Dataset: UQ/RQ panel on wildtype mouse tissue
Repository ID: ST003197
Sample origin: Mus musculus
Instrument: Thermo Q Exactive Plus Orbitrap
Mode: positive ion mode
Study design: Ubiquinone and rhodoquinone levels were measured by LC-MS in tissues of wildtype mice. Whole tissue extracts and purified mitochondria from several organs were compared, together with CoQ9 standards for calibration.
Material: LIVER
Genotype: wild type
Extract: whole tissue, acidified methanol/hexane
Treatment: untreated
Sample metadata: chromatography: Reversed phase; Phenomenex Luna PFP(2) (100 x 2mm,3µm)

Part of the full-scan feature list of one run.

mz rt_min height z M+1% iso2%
659.528 8.55 1.7e4 - - -
630.621 8.56 3.5e4 - - -
906.666 8.56 3.0e4 - - -
673.483 8.56 2.6e4 - - -
863.659 8.56 2.4e4 1 70 -
645.455 8.56 2.4e4 - - -
657.509 8.56 2.0e4 - - -
649.447 8.56 1.9e4 - - -
879.625 8.57 3.4e4 - - -
863.648 8.57 2.5e4 - - -
773.560 8.57 2.3e4 - - -
629.479 8.57 2.2e4 - - -
645.446 8.57 2.1e4 - - -
648.475 8.57 1.9e4 - - -
839.665 8.58 2.3e4 - - -
837.602 8.58 1.8e4 1 53 -
841.696 8.59 2.5e4 - - -
945.715 8.59 1.9e4 1 60 96
677.477 8.59 1.8e4 - - -
672.534 8.60 2.0e4 - - -
940.722 8.60 1.9e4 - - -
799.566 8.61 1.8e4 - - -
899.760 8.61 3.1e4 - - -
632.635 8.61 1.7e4 - - -
658.513 8.62 1.9e4 - - -
737.550 8.62 1.9e4 - - -
813.610 8.62 2.1e4 - - -
844.515 8.62 2.1e4 - - -
669.417 8.62 2.0e4 - - -
767.532 8.62 1.9e4 - - -
639.410 8.63 2.0e4 - - -
770.582 8.63 1.8e4 - - -
924.766 8.63 3.3e4 - - -
925.723 8.63 3.6e4 - - -
610.596 8.63 3.4e4 1 37 -
899.748 8.63 3.3e4 1 45 -
813.622 8.63 2.1e4 - - -
773.568 8.63 1.9e4 - - -
942.721 8.63 1.7e4 - - -
871.732 8.63 3.2e4 - - -
